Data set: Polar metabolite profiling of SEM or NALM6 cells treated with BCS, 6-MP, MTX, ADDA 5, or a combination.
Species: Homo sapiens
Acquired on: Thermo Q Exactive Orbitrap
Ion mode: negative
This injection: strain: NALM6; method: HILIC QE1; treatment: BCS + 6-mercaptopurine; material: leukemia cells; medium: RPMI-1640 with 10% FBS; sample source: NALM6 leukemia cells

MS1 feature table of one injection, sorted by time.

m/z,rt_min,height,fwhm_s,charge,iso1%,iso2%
96.970,11.38,1.4e6,11,-,-,-
89.025,11.38,1.4e6,16,-,-,-
87.009,11.38,1.1e6,18,-,-,-
166.015,11.38,1.0e6,11,-,-,-
118.999,11.38,7.6e5,20,-,-,-
85.030,11.38,5.8e5,16,-,-,-
76.970,11.38,5.5e5,11,-,-,-
95.980,11.38,4.9e5,10,-,-,-
83.025,11.38,4.8e5,18,-,-,-
188.020,11.38,4.6e5,16,-,-,-
127.004,11.44,1.6e6,7,-,-,-
363.018,11.44,7.5e5,5,-,-,-
145.014,11.57,1.1e6,5,-,-,-
129.020,11.60,4.2e6,5,-,-,-
105.019,11.60,2.7e6,10,-,-,-
116.983,11.60,2.6e6,7,-,-,-
207.015,11.60,2.2e6,7,-,-,-
216.015,11.60,2.1e6,10,-,-,-
101.025,11.60,2.0e6,7,-,-,-
111.009,11.60,2.0e6,10,-,-,-
163.025,11.60,1.7e6,8,-,-,-
99.009,11.60,1.3e6,7,-,-,-
88.004,11.60,1.2e6,7,-,-,-
75.009,11.60,1.2e6,7,-,-,-
87.009,11.60,1.0e6,7,-,-,-
117.020,11.60,1.0e6,7,-,-,-
209.031,11.60,9.4e5,8,-,-,-
153.990,11.60,8.2e5,8,-,-,-
166.015,11.60,7.0e5,10,-,-,-
133.014,11.60,5.6e5,7,-,-,-
173.009,11.60,5.6e5,8,-,-,-
128.035,11.63,6.4e6,18,1,6,-
135.030,11.63,5.5e6,18,1,4,9
338.989,11.63,5.1e6,9,1,5,2
191.020,11.63,4.2e6,10,1,5,-
363.018,11.63,2.7e6,9,1,12,3
182.010,11.63,2.4e6,18,1,10,-
165.041,11.63,2.2e6,8,1,5,-
115.004,11.63,1.3e6,8,-,-,-
290.968,11.63,1.1e6,13,-,-,-
110.025,11.63,1.1e6,18,-,-,-
136.041,11.63,1.0e6,18,-,-,-
122.025,11.63,9.3e5,18,-,-,-
125.025,11.63,8.9e5,10,-,-,-
172.958,11.63,8.7e5,11,-,-,-
366.971,11.63,7.9e5,10,1,15,9
73.017,11.63,7.8e5,7,-,-,-
126.020,11.63,6.7e5,10,-,-,-
169.014,11.63,6.6e5,10,-,-,-
109.041,11.63,5.8e5,18,-,-,-
211.002,11.63,5.0e5,10,-,-,-
179.056,11.63,4.8e5,18,-,-,-
257.982,11.65,1.2e6,9,1,18,9
306.986,11.65,5.7e6,5,1,17,15
125.007,11.65,5.3e6,7,1,8,38
136.994,11.65,4.8e6,7,1,6,3
270.992,11.65,3.6e6,3,1,7,5
169.992,11.65,2.9e6,16,-,-,-
138.020,11.65,2.8e6,16,1,6,-
135.986,11.65,2.6e6,7,-,-,-
139.994,11.65,2.5e6,7,-,-,-
154.997,11.65,2.2e6,7,-,-,-
138.986,11.65,2.1e6,7,-,-,-
123.009,11.65,2.1e6,8,-,-,-
335.017,11.65,1.6e6,5,1,14,7
458.904,11.65,1.4e6,3,1,12,49
335.063,11.65,1.2e6,5,1,14,-
185.987,11.65,1.2e6,7,-,-,-
319.031,11.65,1.1e6,3,1,13,-
481.978,11.65,1.1e6,8,1,11,-
360.058,11.65,1.1e6,5,1,9,-
229.977,11.65,1.0e6,5,1,3,-
382.966,11.65,1.0e6,3,1,10,-
364.992,11.65,8.8e5,5,-,-,-
172.025,11.65,8.5e5,8,-,-,-
198.986,11.65,8.1e5,15,-,-,-
151.994,11.65,7.8e5,15,-,-,-
337.042,11.65,7.5e5,3,-,-,-
382.064,11.65,7.3e5,5,1,11,-
154.994,11.65,6.9e5,8,-,-,-
107.996,11.65,6.7e5,7,-,-,-
126.986,11.65,6.6e5,7,-,-,-
127.999,11.65,6.4e5,10,-,-,-
421.064,11.65,6.3e5,5,1,29,-
276.988,11.65,6.2e5,3,-,-,-
313.005,11.65,6.0e5,7,-,-,-
170.010,11.65,5.9e5,10,-,-,-
108.004,11.65,5.7e5,7,-,-,-
481.021,11.65,5.6e5,3,1,19,-
219.969,11.65,5.3e5,15,-,-,-
138.002,11.65,5.1e5,7,-,-,-
449.058,11.65,4.9e5,3,-,-,-
318.047,11.65,4.6e5,5,-,-,-
167.989,11.65,4.6e5,8,-,-,-
248.974,11.65,4.5e5,5,-,-,-
245.972,11.74,7.4e5,5,-,-,-
306.986,11.76,2.3e6,6,-,-,-
338.989,11.76,1.6e6,6,-,-,-
152.989,11.76,1.4e6,16,-,-,-
257.982,11.76,1.1e6,6,-,-,-
